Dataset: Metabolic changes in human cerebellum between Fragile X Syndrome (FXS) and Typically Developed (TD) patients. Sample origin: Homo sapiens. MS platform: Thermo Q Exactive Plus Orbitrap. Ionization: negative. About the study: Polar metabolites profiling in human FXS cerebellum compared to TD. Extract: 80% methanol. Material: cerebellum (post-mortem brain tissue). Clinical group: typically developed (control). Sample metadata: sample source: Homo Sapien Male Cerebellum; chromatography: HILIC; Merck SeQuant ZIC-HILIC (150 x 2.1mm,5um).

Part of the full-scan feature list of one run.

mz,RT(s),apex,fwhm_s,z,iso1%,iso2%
283.105,539,3.2e4,14,-,-,-
216.013,539,3.0e4,12,-,-,-
172.105,539,2.9e4,16,-,-,-
358.944,539,2.9e4,10,-,-,-
205.950,539,2.5e4,9,-,-,-
302.993,539,2.5e4,10,-,-,-
126.964,539,2.5e4,9,-,-,-
355.898,539,2.4e4,10,-,-,-
511.941,539,2.4e4,8,1,31,29
349.900,539,2.2e4,7,-,-,-
513.963,539,2.2e4,9,-,-,-
454.026,539,2.1e4,9,-,-,-
420.913,540,3.6e4,10,1,21,38
99.925,541,1.9e5,16,-,-,-
186.040,541,9.5e4,10,-,-,-
394.135,541,4.1e4,9,1,13,-
309.032,541,3.8e4,9,1,13,-
334.126,541,3.1e4,10,-,-,-
272.055,541,2.6e4,7,-,-,-
339.041,541,2.2e5,12,1,16,-
271.948,541,5.7e4,12,1,9,-
344.965,541,4.9e4,9,1,11,14
317.009,541,3.5e4,6,1,12,-
497.990,541,2.8e4,9,-,-,-
270.932,541,2.6e4,4,-,-,-
132.033,542,1.4e5,13,-,-,-
217.083,542,1.0e5,10,-,-,-
171.006,542,8.9e4,12,-,-,-
242.873,542,7.7e4,44,-,-,-
194.004,542,6.2e4,12,-,-,-
209.978,542,3.9e4,13,-,-,-
217.854,542,3.6e4,16,-,-,-
394.918,542,2.4e4,12,-,-,-
142.050,542,2.4e4,13,-,-,-
396.913,542,2.2e4,12,-,-,-
107.035,544,1.4e5,9,-,-,-
236.870,544,8.6e4,42,-,-,-
217.008,544,5.9e4,9,-,-,-
340.796,544,4.2e4,16,-,-,-
271.933,544,3.4e4,10,-,-,-
246.146,544,2.4e4,11,-,-,-
190.017,544,2.4e4,18,-,-,-
294.831,544,2.3e4,22,-,-,-
240.871,545,2.1e5,44,-,-,-
239.871,545,8.1e4,44,-,-,-
372.964,545,5.4e4,10,1,20,-
122.035,545,3.3e4,6,-,-,-
337.797,545,2.3e4,29,-,-,-
261.097,545,2.3e4,13,-,-,-
161.913,547,1.3e5,45,-,-,-
237.871,548,1.5e5,44,-,-,-
426.023,548,7.9e4,14,1,14,27
143.915,549,1.7e5,37,-,-,-
234.872,549,1.3e5,44,-,-,-
156.920,549,4.4e4,37,-,-,-
264.946,549,3.0e4,13,-,-,-
334.798,549,2.5e4,36,1,10,-
322.045,549,2.2e4,15,-,-,-
100.984,551,1.8e5,87,-,-,-
274.105,551,6.0e4,13,1,25,-
133.013,551,5.9e4,15,-,-,-
116.923,551,3.6e4,10,-,-,-
247.094,551,3.8e4,20,-,-,-
132.056,552,1.8e5,10,-,-,-
238.870,552,1.5e5,44,-,-,-
148.051,552,9.3e4,10,-,-,-
136.051,552,7.9e4,10,-,-,-
91.029,552,7.4e4,4,-,-,-
150.066,552,7.2e4,12,-,-,-
230.115,552,7.0e4,10,1,5,-
134.035,552,5.5e4,4,-,-,-
138.910,552,5.5e4,37,-,-,-
120.056,552,5.2e4,29,-,-,-
487.101,552,4.1e4,11,1,22,-
124.051,552,3.9e4,6,-,-,-
295.020,552,2.4e4,9,-,-,-
220.887,552,2.4e4,16,-,-,-
118.050,552,2.1e4,6,-,-,-
92.024,554,7.9e4,12,-,-,-
116.958,554,6.5e4,19,-,-,-
204.913,554,5.2e4,34,-,-,-
81.045,554,4.1e4,32,-,-,-
256.862,554,3.8e4,18,-,-,-
261.038,554,3.1e4,11,-,-,-
113.035,554,3.0e4,26,-,-,-
260.024,554,2.4e4,13,-,-,-
210.028,554,2.3e4,7,-,-,-
128.034,555,1.4e5,52,-,-,-
129.018,555,1.3e5,19,-,-,-
122.966,555,4.2e4,38,-,-,-
97.039,555,3.5e4,37,-,-,-
200.173,555,2.1e4,19,-,-,-
200.895,557,4.7e4,35,-,-,-
99.008,557,4.6e4,22,-,-,-
234.839,557,3.7e4,14,-,-,-
96.968,558,1.2e5,21,-,-,-
163.062,558,8.5e4,12,-,-,-
91.029,558,7.0e4,7,-,-,-
243.099,558,6.7e4,13,1,7,-
82.029,558,6.3e4,16,-,-,-
105.045,558,4.8e4,10,-,-,-
152.923,558,3.8e4,13,-,-,-
194.876,558,3.5e4,22,-,-,-
166.957,558,3.3e4,31,-,-,-
74.992,558,3.2e4,25,-,-,-
244.906,558,3.0e4,19,-,-,-
225.089,558,2.6e4,4,-,-,-
183.138,558,2.5e4,18,-,-,-
136.918,558,2.4e4,15,-,-,-
184.062,558,2.4e4,7,-,-,-
178.933,558,2.4e4,28,-,-,-
228.089,558,2.3e4,4,-,-,-
606.076,560,5.5e4,13,1,21,5
162.960,560,4.7e4,23,-,-,-
116.932,560,3.9e4,20,-,-,-
216.869,560,3.9e4,34,-,-,-
206.046,560,3.8e4,37,-,-,-
138.940,560,3.3e4,25,-,-,-
182.931,560,2.9e4,23,-,-,-
188.939,560,2.5e4,23,-,-,-
82.960,560,2.2e4,18,-,-,-
170.082,560,2.2e4,12,-,-,-
258.039,561,1.2e5,11,1,4,-
190.858,561,4.7e4,32,-,-,-
168.990,561,4.4e4,12,-,-,-
96.976,561,3.3e4,66,-,-,-
214.898,561,2.8e4,25,-,-,-
338.796,561,2.8e4,36,-,-,-
183.102,561,2.6e4,48,-,-,-
202.890,561,2.4e4,26,-,-,-
118.926,563,1.6e5,45,-,-,-
168.049,563,2.8e4,40,-,-,-
144.915,563,2.2e4,22,-,-,-
91.029,564,5.0e4,6,-,-,-
134.912,564,4.4e4,45,-,-,-
135.894,564,4.3e4,51,-,-,-
116.923,564,3.4e4,13,-,-,-
404.105,564,3.3e4,34,-,-,-
124.051,564,2.2e4,7,-,-,-
120.065,566,1.1e5,7,-,-,-
240.888,566,4.1e4,24,-,-,-
253.050,566,3.0e4,10,-,-,-
100.003,566,2.7e4,10,-,-,-
182.854,566,2.2e4,31,-,-,-
197.154,566,2.1e4,12,-,-,-
111.008,567,2.5e4,39,-,-,-
201.113,567,2.5e4,54,-,-,-
156.066,567,2.3e4,40,-,-,-
115.039,569,1.7e5,18,-,-,-
201.906,569,4.4e4,37,-,-,-
378.919,569,2.9e4,11,-,-,-
300.991,569,2.6e4,7,-,-,-
189.051,569,2.4e4,9,-,-,-
120.011,569,2.3e4,10,-,-,-
250.947,569,1.6e5,12,1,6,54
143.070,570,1.4e5,179,-,-,-
260.999,570,8.4e4,13,1,5,10
171.040,570,5.1e4,12,-,-,-
275.125,570,3.0e4,9,-,-,-
107.049,570,2.9e4,31,-,-,-
110.024,570,2.7e4,58,-,-,-
276.973,570,2.4e4,10,-,-,-
195.905,571,2.2e5,51,-,-,-
78.958,571,9.9e4,7,-,-,-
196.903,571,5.5e4,50,-,-,-
229.083,571,4.9e4,11,-,-,-
206.163,571,3.8e4,90,-,-,-
202.119,571,3.4e4,12,-,-,-
122.032,571,2.3e4,19,-,-,-
142.050,571,2.1e4,13,-,-,-
261.029,572,3.0e4,13,-,-,-
107.035,573,2.1e5,10,-,-,-
136.051,573,5.5e4,9,-,-,-
121.051,573,5.2e4,10,-,-,-
186.078,573,4.2e4,10,-,-,-
130.040,573,4.2e4,15,-,-,-
162.066,573,3.4e4,12,-,-,-
108.019,573,3.3e4,7,-,-,-
145.013,573,3.2e4,12,-,-,-
118.040,573,3.1e4,15,-,-,-
110.035,573,3.0e4,9,-,-,-
172.105,573,2.6e4,39,-,-,-
125.035,573,2.3e4,7,-,-,-
239.937,573,4.3e4,10,-,-,-
161.993,574,5.2e4,10,-,-,-
272.884,574,5.2e4,40,-,-,-
232.130,574,3.3e4,13,-,-,-
213.942,574,3.0e4,12,-,-,-
192.911,576,7.7e4,48,-,-,-
201.986,576,3.7e4,13,-,-,-
136.918,576,3.5e4,20,-,-,-
279.930,576,2.6e4,9,-,-,-
217.960,576,2.4e4,9,-,-,-
351.100,576,2.2e4,10,-,-,-
196.910,576,2.2e4,12,-,-,-
95.984,577,3.7e4,51,-,-,-
74.992,577,3.2e4,112,-,-,-
219.992,577,2.9e4,35,-,-,-
94.925,577,2.9e4,37,-,-,-
144.915,577,2.3e4,6,-,-,-
114.055,579,2.8e4,48,-,-,-
229.012,579,2.4e4,22,-,-,-
92.020,579,2.3e4,16,-,-,-
103.002,580,6.2e4,13,-,-,-
116.923,580,4.6e4,7,-,-,-
245.114,580,3.1e4,10,-,-,-
115.002,582,1.5e5,4,-,-,-
120.065,582,1.5e5,30,-,-,-
274.969,582,4.6e4,6,-,-,-
201.051,582,4.1e4,12,-,-,-
337.965,582,4.1e4,6,-,-,-
259.971,582,2.2e4,10,-,-,-
118.926,583,1.8e5,64,-,-,-
234.976,583,9.3e4,13,1,4,-
116.923,583,4.4e4,12,-,-,-
261.979,583,4.0e4,11,-,-,-
140.071,583,3.3e4,101,-,-,-
179.045,583,2.4e4,9,-,-,-
322.946,583,2.3e4,13,-,-,-
242.052,583,1.9e5,10,-,-,-
415.029,583,2.8e4,13,-,-,-
324.947,583,2.6e4,12,-,-,-
223.028,583,2.4e4,9,-,-,-
257.005,583,2.2e4,9,-,-,-
219.062,585,1.9e5,10,-,-,-
201.038,585,1.4e5,14,-,-,-
215.032,585,7.3e4,12,-,-,-
233.078,585,6.6e4,21,-,-,-
314.989,585,4.7e4,12,-,-,-
195.050,585,4.7e4,17,-,-,-
116.931,585,4.2e4,23,-,-,-
139.006,585,3.8e4,13,-,-,-
217.030,585,3.4e4,9,-,-,-
82.953,585,2.4e4,10,-,-,-
321.947,585,2.3e4,13,-,-,-
276.987,585,8.4e4,10,-,-,-
308.058,585,6.6e4,38,-,-,-
432.985,585,5.6e4,6,1,15,-
487.000,585,3.4e4,10,-,-,-
354.935,585,3.0e4,17,-,-,-
231.135,585,2.7e4,9,-,-,-
374.957,585,2.5e4,13,-,-,-
115.039,586,1.9e5,28,-,-,-
193.035,586,1.2e5,12,-,-,-
130.050,586,7.9e4,12,-,-,-
260.089,586,5.3e4,10,-,-,-
125.023,586,5.1e4,14,-,-,-
203.064,586,5.1e4,23,-,-,-
263.039,586,4.5e4,13,-,-,-
296.967,586,4.1e4,16,1,9,-
252.987,586,3.4e4,13,-,-,-
484.999,586,2.8e4,9,-,-,-
217.012,586,2.7e4,12,-,-,-
143.034,586,2.3e4,22,-,-,-
484.000,586,2.7e4,9,-,-,-
84.008,587,1.9e5,25,-,-,-
299.015,587,1.9e5,12,-,-,-
146.045,587,1.7e5,25,-,-,-
71.012,587,1.3e5,7,-,-,-
276.980,587,1.2e5,13,1,8,-
191.019,587,1.1e5,16,-,-,-
246.073,587,9.7e4,7,1,5,-
133.007,587,7.2e4,7,-,-,-
182.996,587,4.5e4,7,-,-,-
236.971,587,3.7e4,15,-,-,-
241.031,587,3.5e4,13,-,-,-
330.880,587,3.5e4,28,-,-,-
500.093,587,3.4e4,12,-,-,-
288.132,587,3.3e4,9,-,-,-
334.949,587,3.2e4,13,-,-,-
228.062,587,3.0e4,7,-,-,-
320.997,587,2.9e4,14,-,-,-
380.133,587,2.9e4,9,-,-,-
110.999,587,2.5e4,26,-,-,-
177.040,587,2.4e4,9,-,-,-
349.162,587,2.3e4,7,-,-,-
209.030,587,2.2e4,13,-,-,-
259.023,588,1.7e5,16,1,8,-
332.953,588,5.6e4,13,-,-,-
437.958,588,2.7e4,7,-,-,-
430.930,588,2.6e4,14,-,-,-
234.985,588,2.2e4,11,-,-,-
298.046,589,1.6e5,12,1,4,-
221.060,589,1.4e5,9,-,-,-
225.061,589,1.2e5,10,1,11,-
321.064,589,9.8e4,8,1,16,-
174.946,589,9.5e4,23,-,-,-
170.938,589,5.9e4,19,-,-,-
232.990,589,4.6e4,10,-,-,-
440.958,589,4.0e4,10,-,-,-
141.018,589,3.4e4,12,-,-,-
98.973,589,3.3e4,22,-,-,-
159.029,589,2.9e4,9,-,-,-
494.001,589,2.7e4,13,-,-,-
438.957,589,2.6e4,9,-,-,-
418.006,589,2.5e4,16,-,-,-
481.001,589,2.2e4,10,-,-,-
396.023,589,2.2e4,12,-,-,-
377.990,589,8.5e4,9,1,18,-
231.098,590,1.7e5,8,-,-,-
143.070,590,1.4e5,9,-,-,-
72.992,590,5.0e4,12,-,-,-
292.924,590,4.0e4,20,-,-,-
260.125,590,3.8e4,16,-,-,-
199.097,590,3.0e4,64,-,-,-
113.035,590,2.9e4,7,-,-,-
230.991,590,2.7e4,12,-,-,-
74.989,590,2.3e4,20,-,-,-
515.983,590,2.2e4,13,-,-,-
157.086,592,1.4e5,182,-,-,-
100.932,592,6.7e4,19,-,-,-
122.032,592,3.4e4,16,-,-,-
252.973,592,2.9e4,12,-,-,-
141.055,592,2.6e4,63,-,-,-
331.948,593,7.2e4,9,-,-,-
126.948,593,7.2e4,14,-,-,-
133.064,593,5.8e4,9,-,-,-
445.054,593,4.2e4,10,-,-,-
113.060,593,4.0e4,178,-,-,-
132.998,593,3.9e4,7,-,-,-
187.133,593,2.3e4,14,-,-,-
215.936,595,8.9e4,16,-,-,-
144.959,595,8.1e4,14,-,-,-
115.920,595,6.3e4,30,-,-,-
233.939,595,6.2e4,16,-,-,-
162.957,595,5.9e4,124,-,-,-
133.022,595,5.1e4,9,-,-,-
230.945,595,4.0e4,13,-,-,-
183.138,595,2.5e4,13,-,-,-
145.061,595,2.3e4,7,-,-,-
302.147,595,2.1e4,19,-,-,-
314.906,596,9.9e4,28,-,-,-
289.033,596,4.3e4,14,-,-,-
164.115,596,4.0e4,92,-,-,-
234.938,596,2.9e4,5,-,-,-
505.989,596,3.9e4,16,-,-,-
98.023,598,1.2e5,111,-,-,-
232.902,598,6.4e4,33,-,-,-
412.883,598,4.2e4,19,-,-,-
254.913,598,3.7e4,24,-,-,-
198.898,598,2.9e4,15,-,-,-
179.884,598,2.6e4,23,-,-,-
145.050,599,1.6e5,23,-,-,-
118.950,599,9.4e4,38,-,-,-
194.900,599,7.9e4,30,-,-,-
136.051,599,7.8e4,6,-,-,-
91.029,599,7.2e4,6,-,-,-
198.893,599,6.1e4,17,-,-,-
108.019,599,4.5e4,6,-,-,-
95.024,599,4.2e4,32,-,-,-
124.051,599,3.9e4,7,-,-,-
116.923,599,3.0e4,12,-,-,-
288.977,599,2.7e4,10,-,-,-
126.055,599,2.4e4,82,-,-,-
173.046,599,2.4e4,6,-,-,-
132.056,600,1.6e5,7,-,-,-
148.051,600,9.5e4,7,-,-,-
203.067,600,9.2e4,12,-,-,-
274.141,600,6.8e4,12,-,-,-
120.056,600,4.1e4,6,-,-,-
434.865,601,2.2e4,29,-,-,-
84.008,602,1.9e5,15,-,-,-
197.894,602,1.8e5,28,-,-,-
129.055,602,1.8e5,313,-,-,-
220.178,602,3.3e4,10,-,-,-
180.951,602,3.0e4,34,-,-,-
446.821,602,2.5e4,20,-,-,-
274.873,602,7.9e4,19,-,-,-
316.854,602,3.9e4,29,-,-,-
295.831,602,3.8e4,19,-,-,-
296.820,603,1.3e5,12,1,19,9
336.888,603,4.9e4,31,-,-,-
348.843,603,2.9e4,27,-,-,-
205.960,603,2.2e4,10,-,-,-
294.831,605,1.4e5,35,-,-,-
198.917,605,5.5e4,39,-,-,-
214.879,605,5.3e4,48,-,-,-
220.900,605,3.2e4,29,-,-,-
252.862,605,2.9e4,23,-,-,-
147.029,605,2.7e4,6,-,-,-
236.874,605,2.4e4,18,-,-,-
196.909,605,2.3e4,28,-,-,-
560.141,605,2.1e4,13,1,25,-
272.849,605,3.9e4,25,-,-,-
135.029,606,1.2e5,16,-,-,-
250.866,606,5.5e4,30,-,-,-
250.856,606,5.3e4,32,-,-,-
171.897,606,3.4e4,28,-,-,-
201.113,606,2.5e4,23,-,-,-
152.071,606,2.2e4,10,-,-,-
306.940,607,5.4e4,12,-,-,-
238.910,607,3.2e4,28,-,-,-
134.894,608,1.7e5,6,-,-,-
129.055,608,1.7e5,34,-,-,-
170.899,608,1.1e5,73,-,-,-
172.895,608,5.8e4,36,-,-,-
207.014,608,4.8e4,10,-,-,-
174.917,608,4.2e4,39,-,-,-
152.985,608,3.0e4,13,-,-,-
292.837,608,2.3e4,17,-,-,-
